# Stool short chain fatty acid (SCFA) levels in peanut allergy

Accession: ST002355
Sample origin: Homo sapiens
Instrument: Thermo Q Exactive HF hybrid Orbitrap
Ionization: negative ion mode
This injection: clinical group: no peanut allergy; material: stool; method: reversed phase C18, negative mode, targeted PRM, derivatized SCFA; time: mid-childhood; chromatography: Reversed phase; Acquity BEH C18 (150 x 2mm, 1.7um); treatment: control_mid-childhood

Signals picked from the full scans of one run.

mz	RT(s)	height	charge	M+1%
471.2413	586	1.3e4	-	-
437.8476	586	6.3e3	-	-
283.1004	587	9.0e3	-	-
450.1173	587	9.4e3	-	-
209.9344	587	8.7e3	-	-
369.1265	587	6.4e3	-	-
481.3162	587	1.4e4	-	-
417.1112	587	1.0e4	-	-
212.9100	587	7.0e3	-	-
355.1406	588	1.8e4	-	-
297.2430	588	2.7e4	-	-
365.8884	588	7.0e3	-	-
310.1558	588	6.3e3	-	-
325.2883	588	1.2e4	-	-
235.9902	588	7.5e3	-	-
382.8608	588	6.6e3	-	-
248.9180	589	1.6e4	-	-
491.0857	589	1.0e4	-	-
430.9275	589	7.1e3	-	-
382.1299	589	2.9e4	-	-
423.0985	589	2.3e4	1	25
383.2069	589	9.5e3	-	-
381.1138	589	7.2e3	-	-
310.8614	589	8.6e3	-	-
360.8572	589	8.2e3	-	-
445.0829	589	6.8e3	-	-
213.0143	590	1.9e4	-	-
463.1378	590	1.2e4	-	-
325.9003	590	8.0e3	-	-
170.8320	590	7.9e3	-	-
315.1596	590	7.3e3	-	-
162.8378	590	6.8e3	-	-
174.0008	590	6.4e3	-	-
297.2450	590	2.2e4	-	-
341.1598	590	7.9e3	-	-
214.1439	590	6.4e3	-	-
263.8888	590	6.3e3	-	-
159.1014	590	7.8e3	-	-
359.1702	590	7.5e3	-	-
385.9382	590	7.0e3	-	-
459.8835	590	6.1e3	-	-
297.0617	591	2.8e4	1	18
488.0801	591	1.5e4	-	-
425.1611	591	8.1e3	-	-
234.1573	591	6.9e3	-	-
243.9554	591	6.6e3	-	-
357.1079	591	2.7e4	-	-
356.1144	591	1.5e4	-	-
385.1216	591	8.6e3	-	-
417.0814	591	7.7e3	-	-
254.9050	591	7.0e3	-	-
388.8777	591	6.8e3	-	-
439.1400	591	1.7e4	-	-
174.9139	591	1.5e4	-	-
396.1536	591	9.8e3	-	-
275.1142	591	8.8e3	-	-
321.1198	591	7.5e3	-	-
176.8161	591	7.4e3	-	-
343.1752	591	7.0e3	-	-
271.0853	592	2.7e4	-	-
329.1587	592	1.9e4	-	-
482.9973	592	9.4e3	-	-
368.0645	592	8.5e3	-	-
344.1611	592	6.9e3	-	-
197.9221	592	6.7e3	-	-
495.0976	592	2.2e4	-	-
406.0625	592	1.1e4	-	-
444.8903	592	7.9e3	-	-
388.0236	592	7.7e3	-	-
178.8141	592	7.4e3	-	-
297.2427	592	2.7e4	1	21
397.0773	592	1.3e4	-	-
367.9863	592	1.0e4	-	-
181.0152	592	9.2e3	-	-
252.8827	592	7.2e3	-	-
392.8690	592	6.7e3	-	-
488.1164	592	6.5e3	-	-
187.0600	592	6.3e3	-	-
241.8818	592	1.0e4	-	-
316.0931	592	9.2e3	-	-
182.9203	592	7.5e3	-	-
372.0129	592	6.2e3	-	-
367.1354	593	2.1e4	-	-
384.0806	593	1.1e4	-	-
223.9011	593	8.5e3	-	-
187.8725	593	7.7e3	-	-
411.1327	593	7.5e3	-	-
244.9847	593	7.2e3	-	-
279.0844	593	7.1e3	-	-
342.9468	593	6.8e3	-	-
368.9760	593	2.2e4	-	-
394.9524	593	7.7e3	-	-
390.9007	593	6.4e3	-	-
203.0553	593	7.7e3	-	-
312.9344	593	7.2e3	-	-
309.8559	594	6.7e3	-	-
187.1328	594	6.2e3	-	-
219.8445	594	6.5e3	-	-
382.8606	594	6.2e3	-	-
273.1702	594	9.6e3	-	-
369.9048	594	8.8e3	-	-
325.1657	594	2.9e4	-	-
385.1684	594	2.1e4	-	-
310.1231	594	1.3e4	-	-
431.2278	594	9.4e3	-	-
425.0955	594	9.1e3	-	-
154.9949	594	7.1e3	-	-
253.9029	594	6.4e3	-	-
313.1276	594	6.3e3	-	-
339.9081	594	6.3e3	-	-
247.8894	594	6.3e3	-	-
290.9027	594	6.2e3	-	-
312.1351	595	2.1e4	-	-
385.1320	595	1.8e4	-	-
264.1177	595	1.7e4	-	-
379.1754	595	1.5e4	-	-
366.8740	595	6.9e3	-	-
274.9596	595	6.4e3	-	-
369.1266	595	7.5e3	-	-
288.9140	595	6.3e3	-	-
314.9233	595	6.3e3	-	-
459.8836	595	6.3e3	-	-
327.1130	595	9.6e3	-	-
215.0916	595	8.5e3	-	-
381.1912	596	1.7e4	-	-
174.9959	596	1.5e4	-	-
335.1858	596	8.3e3	-	-
235.9894	596	8.2e3	-	-
432.8644	596	9.0e3	-	-
400.9086	596	7.2e3	-	-
257.1752	596	1.2e4	-	-
261.0986	596	7.6e3	-	-
301.1549	596	7.2e3	-	-
385.9382	596	6.4e3	-	-
389.8909	596	6.3e3	-	-
297.0641	597	1.8e4	-	-
174.9150	597	1.1e4	-	-
325.0825	597	9.0e3	-	-
342.9468	597	7.4e3	-	-
180.9299	597	6.8e3	-	-
305.9170	597	7.7e3	-	-
384.1457	597	6.2e3	-	-
325.9003	597	8.4e3	-	-
189.9200	597	7.2e3	-	-
197.9221	597	6.8e3	-	-
336.1751	598	3.1e4	1	20
391.1254	598	2.3e4	-	-
364.1065	598	1.3e4	-	-
215.0916	598	7.8e3	-	-
425.1615	598	6.6e3	-	-
374.1351	598	2.1e4	1	31
319.1132	598	1.6e4	-	-
229.9003	598	7.6e3	-	-
153.8673	598	6.5e3	-	-
286.9693	598	7.1e3	-	-
386.8616	598	7.0e3	-	-
265.0301	598	6.3e3	-	-
331.0790	598	1.6e4	-	-
383.2069	598	9.4e3	-	-
344.1611	598	7.6e3	-	-
215.0089	599	2.7e4	-	-
397.1625	599	2.1e4	-	-
423.1817	599	1.2e4	-	-
169.8325	599	9.7e3	-	-
187.9407	599	8.2e3	-	-
273.1339	599	6.8e3	-	-
313.0965	599	6.5e3	-	-
375.1806	599	2.5e4	-	-
307.0864	599	2.5e4	-	-
325.2870	599	1.3e4	-	-
345.1701	599	1.3e4	-	-
175.0600	599	7.8e3	-	-
170.8320	599	7.8e3	-	-
159.9378	599	6.2e3	-	-
353.0918	599	2.6e4	-	-
343.0629	599	1.3e4	-	-
187.0601	599	6.4e3	-	-
315.8326	600	6.3e3	-	-
350.9229	600	6.2e3	-	-
190.9477	600	1.9e4	-	-
444.8902	600	9.1e3	-	-
360.8572	600	9.2e3	-	-
430.8598	600	8.1e3	-	-
154.9949	600	7.3e3	-	-
198.9216	600	7.0e3	-	-
162.8922	600	6.2e3	-	-
365.8884	600	6.2e3	-	-
255.1054	601	1.5e4	-	-
325.0788	601	1.3e4	-	-
286.9077	601	7.8e3	-	-
313.1746	601	6.3e3	-	-
344.2283	601	9.0e3	-	-
285.1256	601	7.3e3	-	-
339.9077	601	6.7e3	-	-
173.0444	601	6.5e3	-	-
437.8477	601	6.4e3	-	-
297.2459	601	1.7e4	-	-
174.9973	601	1.2e4	-	-
449.1221	601	8.8e3	-	-
315.1434	602	2.1e4	-	-
373.1494	602	1.1e4	-	-
382.1380	602	8.4e3	-	-
371.1058	602	7.9e3	-	-
381.1912	602	7.2e3	-	-
443.1677	602	1.3e4	-	-
461.1221	602	8.5e3	-	-
369.1734	602	7.2e3	-	-
357.1904	602	6.9e3	-	-
243.1594	602	6.5e3	-	-
254.9050	602	6.4e3	-	-
300.1593	602	1.7e4	-	-
421.2260	602	8.6e3	-	-
356.1976	602	2.2e4	-	-
190.9477	602	1.7e4	-	-
346.1652	602	1.1e4	-	-
256.9384	602	9.9e3	-	-
384.1457	602	8.8e3	-	-
208.0354	602	7.2e3	-	-
199.0965	603	8.3e3	-	-
363.8687	603	7.8e3	-	-
450.0926	603	1.4e4	-	-
477.1115	603	8.1e3	-	-
342.1454	604	6.8e3	-	-
203.0553	604	6.5e3	-	-
339.1441	604	1.6e4	-	-
399.2203	604	9.4e3	-	-
246.0724	604	8.9e3	-	-
294.9845	604	8.7e3	-	-
257.1752	604	8.3e3	-	-
173.1172	604	7.3e3	-	-
385.9382	604	6.5e3	-	-
322.9036	604	6.4e3	-	-
186.1124	604	6.4e3	-	-
338.8250	604	2.2e4	-	-
426.1162	604	1.7e4	-	-
342.8207	604	1.4e4	-	-
255.0326	604	8.6e3	-	-
159.1014	604	7.0e3	-	-
388.8777	604	7.0e3	-	-
256.1012	604	6.7e3	-	-
376.2004	604	6.6e3	-	-
384.8837	604	6.5e3	-	-
223.9012	604	6.4e3	-	-
340.8229	604	2.8e4	-	-
190.9477	604	1.7e4	-	-
257.1389	604	1.1e4	-	-
344.1247	604	7.5e3	-	-
439.1401	604	6.5e3	-	-
299.1593	605	2.9e4	-	-
217.9272	605	1.6e4	-	-
357.1539	605	1.3e4	-	-
398.8857	605	7.2e3	-	-
369.9048	605	7.1e3	-	-
265.0300	605	6.6e3	-	-
330.0836	605	2.7e4	-	-
371.1890	605	1.9e4	-	-
215.9293	605	1.8e4	-	-
341.0942	605	9.4e3	-	-
393.0795	605	7.7e3	-	-
423.1452	605	2.7e4	-	-
211.0544	605	1.2e4	-	-
463.1378	605	1.0e4	-	-
325.9003	605	7.2e3	-	-
320.8703	605	6.1e3	-	-
351.1230	605	2.3e4	-	-
165.0423	605	1.7e4	-	-
178.8142	605	8.0e3	-	-
278.0388	605	6.5e3	-	-
368.1131	605	6.4e3	-	-
379.2331	605	6.4e3	-	-
227.0413	606	2.1e4	-	-
338.1907	606	2.0e4	-	-
297.1164	606	8.4e3	-	-
243.9554	606	7.0e3	-	-
265.9100	606	6.9e3	-	-
339.1264	606	2.9e4	1	18
342.9469	606	6.2e3	-	-
245.1388	606	6.2e3	-	-
289.0898	607	2.6e4	-	-
335.1720	607	1.2e4	-	-
430.9275	607	8.0e3	-	-
154.9949	607	7.5e3	-	-
264.0556	607	1.8e4	-	-
423.2858	607	9.7e3	-	-
293.1788	607	6.6e3	-	-
186.1124	607	6.3e3	-	-
269.1389	607	1.2e4	-	-
305.9170	607	7.8e3	-	-
382.1380	607	6.8e3	-	-
292.9864	607	6.4e3	-	-
399.9190	607	6.4e3	-	-
169.0858	608	1.0e4	-	-
309.1701	608	1.5e4	-	-
234.1573	608	6.6e3	-	-
313.1111	608	6.3e3	-	-
309.8559	608	6.8e3	-	-
383.1237	608	6.2e3	-	-
369.1734	608	6.2e3	-	-
310.1558	609	7.1e3	-	-
314.9233	609	6.8e3	-	-
229.9002	609	6.3e3	-	-
393.1526	609	2.0e4	-	-
415.1344	609	1.3e4	-	-
371.1057	609	7.0e3	-	-
190.9476	609	6.2e3	-	-
355.1754	609	6.9e3	-	-
301.0571	609	1.3e4	-	-
187.9407	609	7.3e3	-	-
347.1470	610	1.9e4	-	-
267.1055	610	7.3e3	-	-
315.8326	610	7.2e3	-	-
317.1076	610	6.3e3	-	-
400.9085	610	7.5e3	-	-
381.1913	611	8.2e3	-	-
256.8457	611	6.2e3	-	-
189.9200	611	7.1e3	-	-
165.0544	611	2.0e4	-	-
423.2859	611	1.1e4	-	-
205.0861	611	9.7e3	-	-
385.9383	611	7.0e3	-	-
322.9038	611	6.7e3	-	-
254.9051	611	6.4e3	-	-
197.9221	611	6.4e3	-	-
299.1316	611	2.5e4	-	-
302.1756	611	1.2e4	-	-
365.8884	611	6.6e3	-	-
456.1449	611	6.2e3	-	-
297.2438	612	1.4e4	-	-
215.1644	612	1.3e4	-	-
322.1404	612	1.2e4	-	-
314.9233	612	6.6e3	-	-
292.9863	612	6.2e3	-	-
314.1675	612	6.6e3	-	-
201.0759	612	6.2e3	-	-
366.8741	612	9.1e3	-	-
394.8908	612	8.5e3	-	-
285.0798	612	6.9e3	-	-
269.0523	613	1.1e4	-	-
339.9079	613	6.3e3	-	-
449.1221	613	1.5e4	-	-
396.1535	613	1.1e4	-	-
174.0009	613	7.4e3	-	-
360.8572	613	7.2e3	-	-
168.0290	613	6.7e3	-	-
271.1910	613	1.4e4	-	-
253.9544	613	8.4e3	-	-
437.0701	613	7.3e3	-	-
361.1652	613	6.5e3	-	-
443.1051	613	6.3e3	-	-
331.1907	613	2.8e4	-	-
371.1058	613	1.1e4	-	-
159.9806	613	7.7e3	-	-
399.1782	613	7.2e3	-	-
316.9053	613	7.1e3	-	-
182.9875	613	6.2e3	-	-
187.9407	614	6.8e3	-	-
252.8829	614	6.7e3	-	-
383.1059	614	6.5e3	-	-
329.1695	614	6.3e3	-	-
287.1860	614	1.1e4	-	-
373.9043	614	6.1e3	-	-
420.1559	614	2.2e4	-	-
401.1862	614	1.9e4	-	-
174.9137	614	1.5e4	-	-
425.1245	614	1.3e4	-	-
385.1215	614	7.9e3	-	-
439.1401	614	7.7e3	-	-
301.1651	614	7.4e3	-	-
389.8910	614	7.0e3	-	-
151.0387	614	6.3e3	-	-
374.1672	614	1.3e4	-	-
345.9010	614	8.1e3	-	-
363.8687	614	7.5e3	-	-
444.8903	614	6.8e3	-	-
297.2463	614	6.3e3	-	-
161.0343	615	1.6e4	-	-
239.9343	615	6.6e3	-	-
335.1719	615	2.8e4	-	-
341.1598	615	1.4e4	-	-
180.9285	615	9.1e3	-	-
209.0116	615	6.4e3	-	-
187.1328	616	1.5e4	-	-
337.2014	616	9.0e3	-	-
320.8704	616	6.6e3	-	-
342.1454	616	6.3e3	-	-
393.8928	616	6.2e3	-	-
217.9619	616	1.4e4	-	-
264.1176	616	1.2e4	-	-
290.9026	616	7.7e3	-	-
235.8606	616	7.5e3	-	-
162.9112	616	7.2e3	-	-
323.1494	616	7.2e3	-	-
327.1130	616	7.1e3	-	-
394.1379	616	7.0e3	-	-
399.9189	616	6.5e3	-	-
274.8851	616	6.5e3	-	-
325.9003	616	6.5e3	-	-
265.0300	616	6.1e3	-	-
362.8749	616	1.2e4	-	-
310.1232	616	9.2e3	-	-
